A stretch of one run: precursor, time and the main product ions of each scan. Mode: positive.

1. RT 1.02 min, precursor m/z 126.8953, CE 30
75.3370  107
108.5221  122
112.9855  101
126.8953  1000

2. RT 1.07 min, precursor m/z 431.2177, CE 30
52.9276  639
73.9496  613
78.9807  598
105.0698  964
164.8987  743
303.3196  1000

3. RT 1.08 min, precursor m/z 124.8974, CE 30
73.0798  181
124.8975  1000

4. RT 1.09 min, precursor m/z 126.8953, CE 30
54.5243  108
55.7510  148
126.8956  1000

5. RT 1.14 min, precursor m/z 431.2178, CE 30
82.9661  442
83.8670  473
95.0855  592
107.9669  1000
115.8452  501
354.3987  491
387.3613  446

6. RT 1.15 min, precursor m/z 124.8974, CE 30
124.8974  958
125.0597  172
125.0713  186
125.0983  197
125.1074  1000

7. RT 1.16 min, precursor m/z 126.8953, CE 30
76.7381  137
82.1764  158
91.0175  134
107.3714  145
112.8722  152
126.8956  1000

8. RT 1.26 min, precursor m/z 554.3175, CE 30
73.0468  439
91.0577  208
97.0650  29
149.0447  29
207.0324  34
223.0637  531
225.0430  357
266.9996  49
281.0509  114
283.0306  36
285.0097  462
297.0829  88
299.0618  419
355.0699  1000
359.0274  30
371.1014  595
373.0797  34
429.0895  32

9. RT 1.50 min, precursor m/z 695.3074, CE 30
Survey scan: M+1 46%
504.2527  54
563.2653  1000
695.3077  240

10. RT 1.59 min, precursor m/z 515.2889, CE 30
126.0220  584
159.1172  36
161.1331  27
199.1474  28
208.0647  40
213.1641  23
319.2421  95
337.2526  193
354.2515  23
355.2633  117
461.2538  25
462.2672  389
479.2672  48
480.2782  1000
497.2756  47
498.2888  214

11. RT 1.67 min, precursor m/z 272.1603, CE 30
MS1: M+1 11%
58.0654  579
208.2531  936
226.1084  1000
254.2114  390

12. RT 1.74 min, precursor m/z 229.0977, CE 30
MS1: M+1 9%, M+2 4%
99.0524  19
126.1280  8
127.1315  19
130.0865  5
131.0898  6
141.0704  10
155.1263  16
167.0751  7
168.0811  12
169.0651  16
183.1213  20
186.0923  20
201.1027  19
207.8256  9
211.0869  19
229.0976  1000

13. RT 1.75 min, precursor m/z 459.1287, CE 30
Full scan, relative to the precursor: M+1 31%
255.0653  1000

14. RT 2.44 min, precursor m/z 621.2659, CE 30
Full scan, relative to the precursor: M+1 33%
121.0397  66
139.0503  1000

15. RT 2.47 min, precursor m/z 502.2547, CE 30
126.0221  112
128.0174  108
151.0755  281
152.0789  148
153.0811  61
191.1070  82
192.1098  52
201.1643  47
215.1796  46
289.1799  175
290.1834  156
291.1861  249
309.1970  86
321.2581  48
339.2681  80
341.2774  55
464.2842  54
466.2846  1000

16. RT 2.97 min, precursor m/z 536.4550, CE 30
126.0221  181
128.0176  379
147.1171  23
159.1171  44
160.1204  36
161.1333  29
162.1365  26
320.2456  63
338.2564  161
340.2618  29
356.2669  96
453.2724  28
463.2708  34
465.2698  412
481.2816  64
482.2758  24
483.2809  1000
501.2928  88

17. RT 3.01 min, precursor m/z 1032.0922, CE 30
126.0220  421
147.1169  26
159.1170  47
161.1327  39
199.1483  24
208.0641  31
213.1640  22
319.2423  57
337.2525  128
355.2632  77
450.2676  25
462.2673  385
463.2707  70
480.2780  1000
481.2811  190
498.2886  129
499.2910  23

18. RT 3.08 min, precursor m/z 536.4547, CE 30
126.0220  196
127.0250  30
128.0176  395
129.0210  26
159.1170  46
160.1203  30
161.1324  28
162.1363  27
320.2454  67
338.2559  157
340.2625  39
356.2668  97
453.2681  29
463.2695  39
465.2698  454
481.2809  62
483.2804  1000
501.2918  95

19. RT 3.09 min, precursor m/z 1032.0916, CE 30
126.0220  407
147.1171  23
159.1170  47
161.1327  40
173.1326  20
199.1480  22
208.0639  29
319.2421  54
337.2526  127
355.2632  79
450.2675  23
462.2673  376
463.2707  62
480.2780  1000
481.2810  163
498.2884  123
499.2917  21

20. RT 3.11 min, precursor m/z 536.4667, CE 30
126.0220  159
128.0176  366
129.0215  30
159.1174  41
160.1205  39
161.1335  35
162.1364  28
208.1394  42
210.0600  29
320.2454  62
338.2556  152
356.2664  98
453.2691  28
463.2718  67
465.2700  490
481.2809  55
483.2801  1000
501.2916  100

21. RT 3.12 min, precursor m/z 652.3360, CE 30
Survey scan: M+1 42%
137.0459  1000
480.2774  22

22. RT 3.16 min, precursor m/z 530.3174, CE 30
126.0220  312
140.0376  134
145.1012  69
156.0331  52
209.1328  153
210.1361  162
213.1635  68
222.0786  82
227.1799  49
334.2257  83
337.2534  52
351.2694  156
352.2363  94
476.2835  1000
477.2500  333
494.2950  201
495.2604  141
513.2692  56

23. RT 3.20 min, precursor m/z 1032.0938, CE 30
126.0220  418
147.1170  27
159.1170  50
161.1326  44
173.1326  21
199.1484  27
208.0640  34
213.1642  21
319.2421  60
337.2525  129
338.2558  23
355.2632  81
462.2673  350
463.2707  61
480.2780  1000
481.2811  173
498.2883  114
499.2913  21

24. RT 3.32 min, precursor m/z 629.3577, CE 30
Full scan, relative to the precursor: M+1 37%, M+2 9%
114.0662  1000

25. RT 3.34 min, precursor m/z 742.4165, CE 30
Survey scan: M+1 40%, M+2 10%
114.0662  1000
227.1251  223

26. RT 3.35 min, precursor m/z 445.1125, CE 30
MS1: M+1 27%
269.0808  1000
445.1136  30

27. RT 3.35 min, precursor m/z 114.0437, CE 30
58.9480  59
72.0444  207
86.0717  1000

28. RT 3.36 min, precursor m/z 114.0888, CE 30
72.0442  220
86.0717  1000

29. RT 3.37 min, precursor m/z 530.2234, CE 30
114.0662  54
126.0219  202
140.0378  44
209.1325  352
210.1360  424
227.1440  36
228.1455  60
316.2150  80
333.2209  39
334.2247  255
351.2322  54
352.2351  320
370.2477  63
459.2389  94
476.2876  167
477.2499  1000
495.2604  510
513.2706  179

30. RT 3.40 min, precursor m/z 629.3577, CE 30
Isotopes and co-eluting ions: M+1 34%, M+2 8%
114.0662  1000

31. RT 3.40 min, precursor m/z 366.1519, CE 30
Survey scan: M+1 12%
114.0662  1000
137.0459  965

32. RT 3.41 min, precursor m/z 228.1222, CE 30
81.0702  24
83.0859  20
95.0857  42
109.1011  23
114.0662  1000
115.0634  92
115.0701  702
175.1480  43

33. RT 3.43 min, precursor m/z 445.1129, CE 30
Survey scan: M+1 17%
269.0809  1000
445.1127  32

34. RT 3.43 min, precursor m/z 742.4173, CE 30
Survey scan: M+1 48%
114.0662  1000
227.1253  164
629.3569  44

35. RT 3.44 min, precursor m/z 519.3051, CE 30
126.0220  118
128.0176  212
200.1521  37
210.0593  40
210.1362  54
214.1684  34
228.1466  48
228.1836  33
320.2461  137
337.2521  33
338.2561  337
339.2613  34
340.2643  63
356.2657  51
463.2709  94
465.2698  1000
466.2629  59
483.2808  286

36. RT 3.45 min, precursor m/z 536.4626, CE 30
126.0216  66
128.0176  119
200.1518  35
210.0593  34
210.1357  53
214.1667  31
227.1428  30
228.1467  54
320.2460  116
337.2532  31
338.2559  243
340.2625  55
463.2704  85
464.2703  35
465.2695  1000
483.2806  480
501.2914  174
519.3030  36

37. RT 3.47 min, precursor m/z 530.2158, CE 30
86.0968  117
126.0222  202
187.1439  99
209.1329  358
210.1356  421
215.1398  101
316.2189  89
328.2218  68
334.2268  357
351.2332  80
352.2357  331
370.2441  64
459.2423  94
463.2082  62
476.2909  65
477.2500  1000
495.2607  810
513.2757  315

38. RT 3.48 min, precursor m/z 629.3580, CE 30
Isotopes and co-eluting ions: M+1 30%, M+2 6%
114.0662  1000

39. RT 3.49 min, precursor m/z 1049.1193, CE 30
126.0220  154
208.0640  75
209.1326  84
213.1640  43
227.1432  92
227.1796  43
319.2422  172
337.2526  349
338.2562  55
462.2673  1000
463.2706  175
480.2780  613
481.2813  103
498.2886  525
499.2917  96
516.2993  240
517.3021  43
1031.5901  67

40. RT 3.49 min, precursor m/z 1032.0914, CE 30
126.0220  143
159.1170  26
199.1483  40
208.0640  65
209.1326  69
213.1639  43
227.1433  80
227.1797  35
319.2422  122
337.2525  253
338.2562  36
462.2671  1000
463.2704  168
480.2779  469
481.2811  80
498.2885  212
499.2916  41
516.2993  38

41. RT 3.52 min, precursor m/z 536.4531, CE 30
126.0220  50
128.0176  103
209.1330  33
210.0578  36
210.1364  46
214.1665  28
227.1442  32
228.1467  50
320.2458  105
337.2514  35
338.2559  260
340.2622  38
463.2707  100
464.2690  33
465.2699  1000
483.2809  353
501.2912  149
519.3052  32

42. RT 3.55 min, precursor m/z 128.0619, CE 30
50.0633  43
111.8746  47
128.0622  1000

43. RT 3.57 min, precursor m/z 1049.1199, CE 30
126.0220  146
199.1485  39
208.0641  70
209.1327  71
213.1639  42
227.1429  89
319.2422  161
337.2526  327
338.2560  51
462.2673  1000
463.2706  170
480.2781  591
481.2814  97
498.2886  550
499.2921  99
516.2994  247
517.3028  43
1031.5902  77

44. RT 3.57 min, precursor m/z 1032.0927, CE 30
126.0220  129
159.1170  25
199.1483  36
208.0640  61
209.1326  67
213.1640  39
227.1432  78
227.1797  34
319.2421  117
337.2526  239
338.2560  36
462.2672  1000
463.2705  167
480.2780  466
481.2815  81
498.2886  234
499.2919  42
516.2991  43

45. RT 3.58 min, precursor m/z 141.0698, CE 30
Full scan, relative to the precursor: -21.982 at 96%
82.0731  42
84.0814  82
115.0544  138
141.0700  1000

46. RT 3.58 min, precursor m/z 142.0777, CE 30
73.2694  45
77.4629  51
142.0780  1000

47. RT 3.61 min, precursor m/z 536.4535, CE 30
126.0221  40
128.0177  87
210.0592  30
210.1365  45
227.1424  37
228.1466  52
228.1829  27
320.2459  106
337.2532  29
338.2561  195
340.2639  45
463.2709  92
464.2693  31
465.2698  1000
481.2808  29
483.2804  346
501.2915  160
519.3042  31

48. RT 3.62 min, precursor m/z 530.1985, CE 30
79.1010  459
86.0970  1000
109.1398  437
125.8310  482
125.9937  460
160.0702  408
183.9819  536

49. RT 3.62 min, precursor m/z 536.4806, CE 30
126.0221  47
128.0176  100
200.1518  28
209.1331  29
210.0588  34
210.1362  48
214.1679  33
227.1433  39
228.1467  55
320.2459  111
337.2530  28
338.2561  231
340.2624  53
463.2703  99
464.2684  37
465.2699  1000
483.2805  369
501.2913  151

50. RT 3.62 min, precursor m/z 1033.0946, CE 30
126.0220  243
199.1483  58
208.0640  100
209.1327  108
213.1640  63
227.1434  119
319.2422  156
320.2455  105
337.2527  287
338.2560  214
462.2674  1000
463.2706  968
464.2690  151
480.2781  442
481.2812  432
482.2793  69
498.2887  226
499.2918  212

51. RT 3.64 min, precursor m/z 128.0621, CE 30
53.0430  44
82.0658  50
128.0621  1000

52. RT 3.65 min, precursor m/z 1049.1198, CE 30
126.0220  152
208.0640  83
209.1326  76
213.1639  47
227.1429  105
227.1794  45
319.2422  186
337.2526  375
338.2560  63
462.2673  1000
463.2705  196
480.2781  565
481.2812  107
498.2886  509
499.2918  109
516.2994  222
517.3017  47
1031.5927  73

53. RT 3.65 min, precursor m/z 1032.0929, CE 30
126.0219  137
159.1169  25
199.1482  37
208.0639  63
209.1326  71
213.1639  40
227.1433  81
227.1798  34
319.2420  122
337.2525  243
338.2560  42
462.2670  1000
463.2703  216
480.2779  445
481.2811  102
498.2884  224
499.2914  51
516.2991  39

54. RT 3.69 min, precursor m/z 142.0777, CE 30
62.9425  50
111.8639  42
142.0780  1000

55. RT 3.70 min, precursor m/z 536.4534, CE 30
126.0222  33
128.0177  97
209.1325  30
210.0591  43
210.1362  51
214.1677  32
228.1468  53
320.2458  115
337.2527  29
338.2561  231
339.2597  30
340.2619  44
463.2708  96
464.2672  34
465.2699  1000
483.2804  365
501.2914  172
519.3000  35

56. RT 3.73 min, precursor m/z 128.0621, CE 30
68.0627  41
82.0655  108
128.0620  1000

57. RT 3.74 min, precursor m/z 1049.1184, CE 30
126.0221  147
208.0641  75
209.1327  75
213.1642  43
227.1434  89
227.1799  42
319.2423  158
337.2527  328
338.2560  51
462.2674  1000
463.2707  183
480.2783  604
481.2814  112
498.2888  537
499.2918  112
516.2994  246
517.3025  51
1031.5914  75

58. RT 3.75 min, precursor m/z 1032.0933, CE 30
126.0220  166
159.1170  32
199.1482  48
208.0640  78
209.1327  86
213.1639  49
227.1431  94
227.1796  45
319.2421  146
337.2525  288
338.2560  41
462.2672  1000
463.2706  176
480.2780  439
481.2811  85
498.2886  209
499.2915  40
516.2995  38

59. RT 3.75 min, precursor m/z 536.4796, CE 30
126.0219  51
128.0177  101
210.0599  35
210.1355  43
214.1682  32
227.1431  29
228.1477  53
228.1829  28
320.2453  101
337.2541  33
338.2560  228
340.2614  44
463.2701  101
464.2676  31
465.2699  1000
483.2807  371
501.2896  160
519.3021  32

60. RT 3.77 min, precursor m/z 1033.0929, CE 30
126.0220  244
199.1483  59
208.0641  109
209.1327  98
213.1641  63
227.1435  117
319.2422  157
320.2455  110
337.2527  298
338.2561  208
462.2674  1000
463.2706  966
464.2688  134
480.2783  444
481.2813  431
482.2801  68
498.2887  217
499.2921  194

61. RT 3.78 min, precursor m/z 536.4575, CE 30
126.0220  57
128.0177  89
210.0616  30
210.1360  49
214.1676  39
227.1440  33
228.1465  44
228.1830  29
320.2453  116
337.2522  30
338.2560  210
339.2601  32
340.2613  52
463.2711  97
464.2669  33
465.2699  1000
483.2808  374
501.2916  159

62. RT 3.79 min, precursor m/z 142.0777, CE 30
100.8713  82
142.0780  1000

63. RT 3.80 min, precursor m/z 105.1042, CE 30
58.0654  68
59.0688  80
60.0811  679
61.0844  1000

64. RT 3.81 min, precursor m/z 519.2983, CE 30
126.0220  88
128.0177  188
159.1170  33
200.1524  38
209.1328  35
210.0594  33
210.1361  53
214.1673  41
227.1438  36
228.1473  54
320.2457  132
337.2526  33
338.2564  331
340.2631  74
463.2712  104
465.2702  1000
466.2628  82
483.2810  156

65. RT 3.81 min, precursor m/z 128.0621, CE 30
67.8581  66
82.0658  228
86.0608  72
100.5673  72
128.0620  1000

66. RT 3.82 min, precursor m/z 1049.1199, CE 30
126.0220  161
208.0639  79
209.1327  79
213.1639  45
227.1431  92
227.1794  40
319.2422  163
337.2525  350
338.2560  59
462.2672  1000
463.2706  202
480.2780  670
481.2813  126
498.2884  535
499.2918  112
516.2993  242
517.3022  49
1031.5894  57

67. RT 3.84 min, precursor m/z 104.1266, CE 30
58.0654  82
59.0733  26
60.0810  1000

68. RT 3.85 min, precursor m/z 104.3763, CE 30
58.0654  92
59.0733  35
60.0810  1000
61.0844  25

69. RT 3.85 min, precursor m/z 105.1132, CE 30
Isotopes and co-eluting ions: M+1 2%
58.0654  13
59.0688  17
60.0811  147
61.0844  202
105.1105  1000

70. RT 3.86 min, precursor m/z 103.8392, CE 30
58.0654  80
59.0733  29
60.0811  1000

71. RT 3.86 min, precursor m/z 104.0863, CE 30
58.0654  84
59.0733  21
60.0811  1000

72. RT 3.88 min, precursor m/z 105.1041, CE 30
58.0653  55
59.0688  93
60.0810  750
61.0844  1000

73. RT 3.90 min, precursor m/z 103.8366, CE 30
58.0654  98
59.0733  26
60.0810  1000

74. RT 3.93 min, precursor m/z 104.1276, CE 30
58.0654  98
59.0732  21
60.0810  1000

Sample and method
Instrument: Thermo Q Exactive HF hybrid Orbitrap
Sample: run type: pooled QC; chromatography: HILIC; XBridge BEH Amide (100 x 2.1mm,2.5um); material: Feces
Study: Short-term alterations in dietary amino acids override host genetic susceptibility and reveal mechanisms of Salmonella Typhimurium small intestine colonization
